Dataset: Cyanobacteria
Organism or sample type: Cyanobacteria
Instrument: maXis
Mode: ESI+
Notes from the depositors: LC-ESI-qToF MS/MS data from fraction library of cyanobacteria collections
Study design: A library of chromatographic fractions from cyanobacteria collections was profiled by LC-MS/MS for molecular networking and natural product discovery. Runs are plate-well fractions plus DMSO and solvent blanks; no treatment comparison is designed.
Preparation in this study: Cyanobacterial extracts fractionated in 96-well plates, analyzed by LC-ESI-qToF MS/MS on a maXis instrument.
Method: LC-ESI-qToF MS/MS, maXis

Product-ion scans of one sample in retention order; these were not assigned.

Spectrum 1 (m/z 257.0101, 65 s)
178.945 : 100
196.956 : 43
134.955 : 31
195.908 : 13
162.973 : 10
135.961 : 10
180.947 : 10
107.090 : 10
221.043 : 10
255.077 : 9
106.999 : 9
120.087 : 9
176.956 : 8
136.955 : 8
237.269 : 8
178.818 : 8
217.117 : 8
255.119 : 8
212.970 : 7
134.935 : 7
152.925 : 7
101.002 : 7

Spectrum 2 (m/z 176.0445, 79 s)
107.000 : 100
97.994 : 96
137.001 : 75
146.005 : 61
101.001 : 56
116.004 : 50
98.994 : 18
117.004 : 18
140.008 : 17
107.999 : 13
138.996 : 12
155.020 : 11
147.010 : 11
168.953 : 10
71.061 : 10
96.934 : 9
98.954 : 9
156.010 : 9
159.005 : 9
126.010 : 9
132.003 : 9
158.954 : 9

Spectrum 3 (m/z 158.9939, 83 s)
116.004 : 100
106.999 : 54
97.994 : 40
146.004 : 36
108.001 : 22
116.973 : 21
98.994 : 20
137.007 : 14
139.001 : 13
133.105 : 12
148.059 : 12
124.971 : 11
130.983 : 11
141.955 : 11
142.988 : 11
147.001 : 11
128.013 : 10
106.964 : 10
137.995 : 9
95.975 : 9
97.965 : 9
125.010 : 9

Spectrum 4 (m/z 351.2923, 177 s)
349.196 : 100
303.136 : 59
257.125 : 41
249.088 : 36
289.080 : 31
312.229 : 28
174.091 : 27
186.065 : 26
100.076 : 25
182.081 : 25
215.112 : 25
273.111 : 25
196.104 : 24
183.105 : 23
185.116 : 23
255.110 : 23
349.099 : 23
234.181 : 23
252.162 : 23
180.003 : 22
229.135 : 22
230.032 : 22

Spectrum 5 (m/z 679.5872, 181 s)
351.214 : 100
352.218 : 27
353.227 : 13
349.194 : 5
354.233 : 4

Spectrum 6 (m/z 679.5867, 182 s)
351.213 : 100
353.229 : 34
373.183 : 11
349.198 : 10
354.224 : 10
347.182 : 9
352.215 : 9
230.147 : 8
401.171 : 8
217.098 : 8
361.173 : 8
342.163 : 7
481.269 : 7
676.392 : 7
132.053 : 7
247.208 : 7
287.948 : 7
399.201 : 6
615.235 : 6
153.086 : 6
199.147 : 6
247.096 : 6

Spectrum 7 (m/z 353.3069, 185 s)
351.214 : 100
317.163 : 15
144.082 : 11
291.114 : 11
128.155 : 11
147.077 : 10
199.115 : 10
333.192 : 10
253.188 : 10
277.060 : 10
351.262 : 10
159.082 : 10
257.066 : 10
276.329 : 10
276.150 : 10
179.068 : 9
123.077 : 9
226.171 : 9
232.105 : 9
318.314 : 9
158.952 : 9
163.110 : 9

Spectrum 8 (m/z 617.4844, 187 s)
615.318 : 100
530.263 : 76
614.328 : 69
347.165 : 60
344.110 : 59
589.310 : 52
203.024 : 50
275.076 : 50
442.279 : 49
242.123 : 45
595.334 : 44
245.115 : 44
313.166 : 44
415.254 : 44
440.657 : 43
305.144 : 42
544.293 : 42
274.153 : 41
275.195 : 41
414.137 : 41
424.116 : 41
102.058 : 40

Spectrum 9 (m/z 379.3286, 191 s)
377.226 : 100
377.113 : 14
207.144 : 14
295.205 : 9
376.244 : 9
303.145 : 9
195.889 : 8
226.105 : 8
144.044 : 8
298.238 : 8
299.129 : 8
332.142 : 8
323.197 : 8
247.133 : 8
291.144 : 7
361.163 : 7
364.284 : 7
187.117 : 7
213.051 : 7
195.052 : 7
209.099 : 7
133.096 : 7

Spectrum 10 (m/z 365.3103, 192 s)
363.173 : 100
159.092 : 61
233.115 : 51
287.092 : 40
181.086 : 36
237.108 : 36
209.116 : 35
315.094 : 35
265.076 : 34
334.041 : 34
345.221 : 34
288.086 : 33
201.130 : 32
226.169 : 32
291.188 : 32
247.133 : 32
320.172 : 32
121.102 : 31
169.100 : 31
292.238 : 31
221.112 : 30
222.119 : 30

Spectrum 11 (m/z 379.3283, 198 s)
377.228 : 100
203.105 : 41
235.146 : 31
131.056 : 30
175.067 : 30
261.088 : 30
361.230 : 30
193.012 : 30
309.774 : 30
269.125 : 29
209.139 : 28
211.144 : 28
233.112 : 28
348.104 : 27
190.088 : 26
230.057 : 26
263.175 : 26
280.075 : 26
148.125 : 26
261.130 : 26
312.131 : 26
339.116 : 25

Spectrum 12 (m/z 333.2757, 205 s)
331.186 : 100
115.922 : 6
271.138 : 6
131.073 : 6
275.212 : 6
210.152 : 5
174.100 : 5
247.139 : 5
331.259 : 5
315.187 : 5
200.157 : 5
287.105 : 5
293.145 : 5
195.117 : 5
224.124 : 5
254.111 : 5
313.065 : 5
201.124 : 5
255.126 : 4
289.170 : 4
302.146 : 4
107.084 : 4

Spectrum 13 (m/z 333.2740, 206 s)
331.187 : 100
316.197 : 13
253.139 : 12
287.137 : 12
297.180 : 12
331.100 : 12
144.088 : 11
197.974 : 11
330.964 : 10
148.116 : 10
288.724 : 10
109.102 : 9
161.077 : 9
119.086 : 9
314.180 : 9
115.071 : 9
235.166 : 9
223.110 : 9
217.126 : 8
263.126 : 8
331.249 : 8
181.053 : 8

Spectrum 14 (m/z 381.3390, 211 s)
379.246 : 100
379.201 : 27
250.105 : 20
300.112 : 19
325.058 : 18
135.123 : 18
365.153 : 17
370.809 : 17
227.055 : 17
164.108 : 17
338.722 : 17
357.161 : 17
137.080 : 16
317.173 : 16
265.049 : 15
169.098 : 15
111.115 : 15
195.108 : 15
195.086 : 14
201.033 : 14
309.197 : 14
201.174 : 14

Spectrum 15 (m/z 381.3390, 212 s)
379.243 : 100
170.057 : 26
245.015 : 25
165.091 : 22
333.257 : 20
147.051 : 20
379.196 : 20
343.152 : 20
217.195 : 19
225.072 : 19
259.099 : 19
313.167 : 19
335.106 : 18
363.239 : 17
316.118 : 17
182.968 : 17
340.151 : 17
180.985 : 16
307.182 : 16
343.068 : 16
159.936 : 16
191.145 : 16

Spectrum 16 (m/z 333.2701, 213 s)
331.183 : 100
283.204 : 41
289.210 : 39
167.073 : 37
160.120 : 35
144.091 : 34
189.028 : 34
145.096 : 33
105.071 : 33
178.076 : 33
197.973 : 33
253.170 : 32
275.113 : 31
215.144 : 31
272.861 : 31
315.197 : 31
97.063 : 30
215.981 : 30
159.080 : 29
177.127 : 29
197.992 : 29
191.110 : 28

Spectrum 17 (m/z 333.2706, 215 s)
331.189 : 100
119.096 : 34
157.063 : 34
199.103 : 30
198.085 : 29
250.124 : 29
297.186 : 28
161.095 : 27
254.013 : 27
179.969 : 26
213.165 : 26
315.190 : 26
331.235 : 26
131.088 : 25
185.104 : 25
253.134 : 25
273.180 : 25
310.673 : 25
148.118 : 24
261.154 : 24
263.173 : 24
276.204 : 24

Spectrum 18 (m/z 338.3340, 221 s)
336.221 : 100
338.337 : 25
323.262 : 21
210.166 : 20
223.053 : 17
248.083 : 17
268.121 : 17
133.101 : 15
193.132 : 15
291.117 : 15
128.118 : 14
258.962 : 14
179.960 : 13
221.140 : 13
257.980 : 13
278.242 : 13
171.084 : 13
191.141 : 13
321.162 : 13
335.209 : 13
204.053 : 13
249.144 : 13

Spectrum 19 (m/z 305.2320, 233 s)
247.175 : 100
197.084 : 91
244.921 : 91
257.925 : 89
137.059 : 87
217.055 : 85
285.003 : 85
208.056 : 82
230.075 : 82
289.173 : 74
105.940 : 72
289.214 : 72
227.001 : 70
159.115 : 69
303.124 : 69
290.145 : 65
303.088 : 65

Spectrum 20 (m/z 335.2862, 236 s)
333.195 : 100
105.065 : 97
255.115 : 76
258.284 : 72
107.090 : 69
298.237 : 69
287.157 : 67
299.217 : 67
333.165 : 65
231.139 : 63
292.159 : 63
117.070 : 60
263.186 : 60
134.955 : 59
151.097 : 59
257.976 : 59
295.221 : 59
137.062 : 58
164.149 : 58
333.137 : 58
295.282 : 56
142.907 : 55

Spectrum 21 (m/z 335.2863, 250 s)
315.185 : 100
291.062 : 82
275.048 : 77
297.077 : 77
255.044 : 74
237.080 : 71
151.099 : 64
333.200 : 62
188.094 : 61
301.215 : 61
306.143 : 59
315.104 : 59
219.068 : 58
133.027 : 56
101.020 : 53
255.085 : 53
274.073 : 50
300.206 : 50
105.067 : 48
258.325 : 48
139.105 : 47
207.128 : 46

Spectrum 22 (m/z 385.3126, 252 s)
325.218 : 100
305.184 : 50
62.036 : 48
267.208 : 42
219.065 : 41
344.144 : 37
281.087 : 36
339.683 : 36
364.272 : 34
179.969 : 33
383.204 : 33
278.846 : 32
292.173 : 32
327.177 : 32
134.101 : 31
240.184 : 31
301.145 : 31
305.136 : 30
326.216 : 23

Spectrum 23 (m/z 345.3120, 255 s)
285.221 : 100
267.210 : 63
268.213 : 26
343.133 : 26
303.231 : 26
286.224 : 20
215.145 : 19
167.081 : 16
287.231 : 15
197.135 : 14
159.117 : 13
241.192 : 13
211.149 : 13
254.749 : 13
171.116 : 12
257.229 : 12
163.110 : 11
185.130 : 11
216.194 : 11
327.231 : 11
225.162 : 11
343.198 : 10

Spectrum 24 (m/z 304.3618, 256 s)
136.109 : 100
212.036 : 63
159.115 : 60
163.115 : 57
181.121 : 56
267.211 : 56
107.971 : 54
211.150 : 49
295.922 : 49
217.075 : 48
274.035 : 48
276.052 : 48
163.077 : 47
217.017 : 47
226.151 : 47
241.193 : 47
212.243 : 46
271.069 : 46
302.139 : 46
289.187 : 43
205.990 : 39
231.932 : 39

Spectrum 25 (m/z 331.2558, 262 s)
290.171 : 100
313.304 : 68
228.956 : 60
277.076 : 60
227.174 : 58
329.086 : 58
149.058 : 56
290.999 : 56
121.097 : 53
176.116 : 53
180.877 : 53
284.116 : 52
278.190 : 51
273.123 : 49
313.184 : 49
329.197 : 48
267.226 : 45
187.131 : 44
220.128 : 44
311.155 : 44
132.983 : 43
300.235 : 43

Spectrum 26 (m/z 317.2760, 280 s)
299.196 : 100
315.221 : 82
300.197 : 64
253.246 : 29
113.018 : 28
305.670 : 27
240.995 : 26
206.121 : 26
240.146 : 26
219.035 : 25
235.202 : 25
237.876 : 24
275.058 : 24
315.125 : 24
163.149 : 23
180.980 : 23
249.895 : 23
276.948 : 23
216.092 : 20
303.233 : 20
237.162 : 19
247.131 : 19

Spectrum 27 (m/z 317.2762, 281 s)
299.199 : 100
315.223 : 45
301.216 : 25
315.159 : 17
162.971 : 17
224.115 : 16
135.928 : 14
222.218 : 13
275.173 : 13
313.040 : 13
266.125 : 12
303.257 : 12
222.195 : 12
279.045 : 11
105.073 : 11
224.908 : 11
257.980 : 11
258.994 : 11
273.212 : 11
180.980 : 10
196.897 : 10
235.195 : 10

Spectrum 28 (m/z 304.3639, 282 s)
212.237 : 100
226.963 : 60
284.269 : 59
109.099 : 52
91.057 : 51
263.151 : 47
302.229 : 46
227.893 : 40
273.120 : 39
206.113 : 38
129.071 : 37

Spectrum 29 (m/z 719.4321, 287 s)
701.270 : 100
627.226 : 89
533.217 : 86
702.246 : 85
243.136 : 74
357.025 : 74
647.235 : 74
368.103 : 68
636.803 : 67
489.207 : 65
650.250 : 65
229.004 : 64
599.268 : 64
607.401 : 61
717.419 : 61
133.983 : 60
387.211 : 60
503.145 : 60
520.251 : 60
625.280 : 60
655.425 : 60
557.166 : 58

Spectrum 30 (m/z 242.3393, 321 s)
162.972 : 100
163.984 : 37
165.051 : 32
140.148 : 27
172.072 : 27
189.138 : 27
164.977 : 26
141.011 : 25
183.061 : 25
98.000 : 24
157.991 : 23
208.169 : 22
116.968 : 21

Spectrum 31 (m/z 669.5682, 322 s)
238.165 : 100
224.938 : 96
132.091 : 94
147.082 : 94
185.088 : 93
598.265 : 93
514.194 : 91
546.858 : 89
603.288 : 89
568.272 : 87
663.729 : 87
586.348 : 85
529.750 : 83
434.804 : 80
493.141 : 78
621.735 : 78
317.141 : 76
599.283 : 76
268.960 : 74
331.031 : 74
500.917 : 74
644.574 : 74

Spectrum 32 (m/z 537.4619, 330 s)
135.005 : 100
425.224 : 94
474.845 : 81
171.061 : 68
149.135 : 64
440.833 : 64
203.111 : 63
199.095 : 62
255.016 : 62
462.311 : 61
253.091 : 59
459.172 : 59
489.137 : 58
107.087 : 56
264.916 : 56
344.034 : 56
471.313 : 54
155.071 : 52
399.187 : 51
492.850 : 50
511.788 : 49
221.013 : 48

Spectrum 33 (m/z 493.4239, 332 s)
413.267 : 100
218.121 : 97
151.086 : 95
313.206 : 92
381.887 : 92
428.909 : 92
326.878 : 86
365.152 : 86
287.149 : 85
359.996 : 83
288.933 : 81
171.064 : 80
368.708 : 80
429.160 : 75
156.076 : 73
276.201 : 73
299.069 : 73
241.193 : 71
457.234 : 70
125.097 : 68
289.075 : 68
404.248 : 68

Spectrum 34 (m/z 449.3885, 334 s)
401.247 : 100
162.977 : 87
370.054 : 84
446.794 : 83
381.226 : 79
160.954 : 76
218.077 : 73
447.143 : 73
286.830 : 71
389.192 : 70
363.174 : 68
291.156 : 65
383.159 : 64
447.295 : 64
129.980 : 59
365.167 : 59
282.245 : 57
256.228 : 56
335.988 : 56
369.201 : 56
215.132 : 54
295.959 : 49

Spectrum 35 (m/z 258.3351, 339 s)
174.118 : 100
221.272 : 98
179.963 : 96
134.980 : 93
134.959 : 91
216.044 : 87
251.898 : 85
155.141 : 83
238.157 : 83
256.307 : 83
133.087 : 72
200.951 : 72
239.150 : 72
256.259 : 61

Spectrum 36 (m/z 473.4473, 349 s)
371.168 : 100
452.130 : 88
401.125 : 80
169.072 : 77
411.937 : 75
360.883 : 74
469.146 : 72
471.334 : 72
321.925 : 71
243.938 : 69
351.148 : 69
423.175 : 68
145.121 : 66
195.206 : 66
195.111 : 63
313.822 : 63
349.309 : 58
351.193 : 58
427.286 : 57
314.217 : 54
339.175 : 54
360.811 : 54

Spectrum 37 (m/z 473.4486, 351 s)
289.125 : 100
371.161 : 90
471.327 : 86
386.774 : 60
365.197 : 52
375.143 : 49
402.174 : 49
444.223 : 49
237.060 : 48
145.113 : 46
334.144 : 46
456.358 : 46
148.993 : 44
206.104 : 44
219.082 : 44
386.191 : 42
415.819 : 42
426.217 : 42
426.468 : 42
314.852 : 41
370.145 : 41
471.222 : 41

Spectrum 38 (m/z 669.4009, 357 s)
568.228 : 100
551.228 : 84
539.229 : 75
540.235 : 70
553.205 : 64
523.193 : 47
524.219 : 47
533.203 : 42
569.231 : 40
535.210 : 38
490.199 : 30
534.224 : 25
595.201 : 25
570.236 : 24
509.209 : 22
554.208 : 22
525.221 : 21
403.216 : 21
491.214 : 21
507.194 : 20
347.177 : 19
536.206 : 19

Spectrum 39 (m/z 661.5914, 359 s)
371.160 : 100
374.150 : 58
504.590 : 57
552.781 : 57
415.280 : 55
226.947 : 52
498.396 : 51
408.777 : 49
616.825 : 49
657.319 : 48
331.136 : 47
487.177 : 47
544.401 : 47
450.245 : 45
499.107 : 45
557.469 : 43
584.141 : 43
269.960 : 42
515.275 : 42
334.880 : 41
583.021 : 41
643.350 : 41

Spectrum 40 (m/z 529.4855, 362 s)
288.919 : 100
282.108 : 98
513.190 : 97
158.120 : 80
336.852 : 80
402.178 : 78
367.166 : 76
431.356 : 76
220.100 : 75
425.040 : 75
470.200 : 75
69.962 : 71
384.172 : 71
390.127 : 71
150.103 : 69
414.931 : 68
467.283 : 68
477.802 : 68
258.914 : 66
310.213 : 66
275.216 : 64
527.443 : 64

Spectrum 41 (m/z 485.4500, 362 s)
401.161 : 100
282.887 : 46
424.185 : 45
366.987 : 40
413.263 : 38
384.157 : 37
211.032 : 36
419.271 : 36
483.241 : 36
179.108 : 34
365.142 : 34
271.839 : 34
383.153 : 34
426.238 : 34
128.981 : 32
441.302 : 32
483.333 : 32
402.182 : 31
157.099 : 30
288.916 : 30
383.849 : 30
443.168 : 30

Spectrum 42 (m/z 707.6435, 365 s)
705.474 : 100
135.098 : 21
419.201 : 20
295.333 : 19
482.944 : 19
97.891 : 18
705.548 : 18
458.294 : 18
655.799 : 18
371.165 : 17
421.151 : 17
624.801 : 16
226.962 : 16
630.060 : 16
704.856 : 16
313.209 : 15
402.956 : 15
428.826 : 15
518.133 : 15
291.230 : 15
439.143 : 15
703.769 : 15

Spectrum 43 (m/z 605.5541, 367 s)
389.000 : 100
362.969 : 86
587.477 : 86
585.107 : 85
181.020 : 80
310.275 : 80
577.651 : 80
229.222 : 78
421.212 : 78
548.116 : 78
138.087 : 76
307.209 : 76
352.843 : 76
480.276 : 76
142.940 : 75
200.955 : 75
545.195 : 71
540.115 : 68
194.941 : 66
267.233 : 66
407.185 : 66
200.095 : 64

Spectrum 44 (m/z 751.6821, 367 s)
749.496 : 100
177.115 : 29
370.984 : 26
747.545 : 25
423.269 : 24
589.065 : 23
413.210 : 23
449.021 : 23
683.431 : 23
549.167 : 22
245.183 : 20
649.795 : 20
693.948 : 20
117.086 : 20
566.861 : 19
589.186 : 19
618.441 : 19
395.233 : 19
705.897 : 19
511.204 : 18
716.313 : 18
748.534 : 18

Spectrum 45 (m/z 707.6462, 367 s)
705.479 : 100
639.484 : 22
554.948 : 19
571.118 : 19
133.082 : 18
226.950 : 17
562.209 : 17
584.948 : 17
676.256 : 17
299.072 : 17
413.194 : 17
357.922 : 16
195.142 : 16
296.942 : 16
365.140 : 16
241.047 : 15
439.827 : 15
689.400 : 15
373.153 : 15
408.186 : 15
145.097 : 15
523.891 : 15

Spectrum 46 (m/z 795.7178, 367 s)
793.528 : 100
336.921 : 35
700.721 : 34
476.998 : 30
385.175 : 28
643.844 : 28
673.284 : 28
324.181 : 28
387.189 : 28
428.084 : 28
727.451 : 27
737.157 : 27
289.183 : 27
392.954 : 26
133.905 : 25
617.422 : 25
158.962 : 25
322.210 : 24
324.891 : 23
353.213 : 23
395.178 : 23
619.258 : 23

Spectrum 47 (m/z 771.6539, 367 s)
392.883 : 100
707.495 : 100
192.140 : 79
309.200 : 76
397.174 : 73
575.205 : 73
767.520 : 68
158.965 : 66
245.067 : 66
697.869 : 66
595.350 : 65
705.481 : 65
545.274 : 59
369.212 : 58
371.172 : 58
226.953 : 56
503.294 : 56
505.296 : 56
237.088 : 55
414.878 : 55
484.221 : 54
545.153 : 54

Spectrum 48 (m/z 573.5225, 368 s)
225.233 : 100
364.916 : 96
407.230 : 80
221.140 : 68
554.452 : 67
165.104 : 65
265.963 : 64
251.214 : 62
551.200 : 62
175.028 : 61
485.176 : 61
513.771 : 61
560.446 : 61
408.890 : 59
129.055 : 58
191.072 : 58
213.049 : 58
219.120 : 58
434.913 : 58
503.504 : 58
570.691 : 58
348.175 : 57

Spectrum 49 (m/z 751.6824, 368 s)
749.500 : 100
748.592 : 29
539.135 : 20
457.098 : 17
163.113 : 16
408.990 : 16
568.436 : 16
630.270 : 16
610.339 : 15
684.452 : 15
259.019 : 15
335.255 : 15
397.241 : 15
569.427 : 15
604.889 : 15
613.119 : 14
235.168 : 14
628.812 : 14
636.790 : 14
664.157 : 14
682.844 : 14
692.822 : 14

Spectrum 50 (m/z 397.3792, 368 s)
395.223 : 100
150.101 : 95
392.240 : 90
394.743 : 90
268.239 : 85
186.012 : 77
202.084 : 76
364.168 : 76
379.235 : 73
358.879 : 71
373.188 : 69
145.066 : 68
159.138 : 63
318.852 : 63
131.978 : 60
321.204 : 60
348.120 : 60
142.059 : 58
329.108 : 58
363.117 : 58
378.143 : 58
253.746 : 56

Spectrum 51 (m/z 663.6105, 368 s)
661.453 : 100
422.377 : 10
306.941 : 10
450.701 : 9
655.244 : 9
447.816 : 9
630.769 : 9
372.158 : 9
360.139 : 8
506.146 : 8
629.316 : 8
129.961 : 8
326.874 : 8
448.710 : 8
589.843 : 8
316.861 : 8
364.794 : 8
500.419 : 8
517.318 : 8
535.003 : 8
404.908 : 8
409.244 : 8

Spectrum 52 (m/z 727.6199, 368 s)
663.453 : 100
177.109 : 88
675.346 : 83
719.752 : 80
219.191 : 78
133.087 : 75
293.929 : 75
611.288 : 73
455.865 : 72
573.360 : 72
547.334 : 70
479.252 : 67
479.870 : 66
567.216 : 64
649.897 : 64
398.813 : 63
679.422 : 63
589.297 : 61
109.101 : 59
641.333 : 59
664.470 : 58
723.494 : 56

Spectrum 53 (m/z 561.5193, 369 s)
377.175 : 100
513.172 : 66
211.096 : 64
288.936 : 62
561.525 : 61
356.031 : 58
491.222 : 58
283.225 : 57
362.882 : 57
462.132 : 57
137.090 : 55
519.284 : 55
485.203 : 54
320.131 : 53
331.180 : 53
496.187 : 53
372.170 : 51
482.367 : 51
247.212 : 50
502.523 : 50
382.801 : 47
424.904 : 42

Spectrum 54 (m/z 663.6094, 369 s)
661.450 : 100
661.565 : 11
479.261 : 10
479.871 : 9
659.540 : 9
576.084 : 9
133.986 : 8
376.242 : 8
613.292 : 8
402.905 : 8
606.109 : 8
275.209 : 8
331.183 : 8
260.093 : 8
261.124 : 7
294.103 : 7
397.257 : 7
552.565 : 7
555.216 : 7
660.532 : 7
420.172 : 7
517.042 : 7

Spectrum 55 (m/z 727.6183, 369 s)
725.464 : 100
578.393 : 82
371.161 : 75
724.449 : 74
355.168 : 72
339.146 : 57
723.491 : 56
255.124 : 54
315.280 : 54
598.866 : 54
526.414 : 53
661.424 : 53
361.961 : 51
407.033 : 51
221.138 : 49
314.168 : 48
695.370 : 48
354.228 : 47
379.166 : 46
535.192 : 45
216.923 : 44
445.269 : 44

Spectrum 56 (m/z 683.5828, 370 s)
503.299 : 100
353.206 : 89
203.056 : 88
315.289 : 82
398.261 : 72
646.427 : 72
350.154 : 69
460.965 : 69
226.952 : 65
425.339 : 64
498.028 : 62
641.479 : 62
681.132 : 62
186.080 : 61
509.186 : 61
626.783 : 61
168.109 : 59
288.923 : 59
266.167 : 58
113.132 : 57
200.166 : 57
206.936 : 57

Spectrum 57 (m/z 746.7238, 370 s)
744.549 : 100
291.225 : 56
744.442 : 56
543.181 : 47
381.175 : 46
383.105 : 45
675.409 : 45
158.960 : 44
691.791 : 44
569.437 : 43
716.740 : 43
147.079 : 42
399.290 : 41
227.241 : 40
233.119 : 40
156.098 : 38
383.175 : 38
247.190 : 37
558.357 : 37
563.852 : 37
125.132 : 36
471.193 : 36

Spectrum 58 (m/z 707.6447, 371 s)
705.478 : 100
221.138 : 12
707.650 : 9
247.207 : 9
650.414 : 9
137.918 : 8
342.964 : 8
156.100 : 8
178.119 : 8
294.895 : 8
567.856 : 8
321.246 : 7
371.169 : 7
606.991 : 7
296.041 : 7
265.161 : 7
429.189 : 7
627.386 : 7
546.176 : 7
582.890 : 7
343.207 : 7
613.129 : 7

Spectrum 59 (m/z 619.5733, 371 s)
617.426 : 100
276.941 : 7
436.433 : 7
589.326 : 7
117.090 : 7
195.114 : 6
233.070 : 6
252.888 : 6
486.878 : 6
570.833 : 6
595.195 : 6
295.046 : 6
536.284 : 6
617.008 : 6
540.124 : 5
202.903 : 5
391.992 : 5
461.858 : 5
499.832 : 5
606.358 : 5
617.517 : 5
592.092 : 5

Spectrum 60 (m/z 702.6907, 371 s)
700.507 : 100
177.115 : 65
685.515 : 61
226.951 : 48
337.254 : 45
269.162 : 42
224.928 : 39
563.597 : 39
291.254 : 38
587.791 : 38
632.900 : 38
349.190 : 36
430.912 : 36
446.891 : 36
221.143 : 35
244.977 : 35
413.267 : 35
673.285 : 35
205.191 : 34
316.291 : 34
463.155 : 34
158.967 : 32
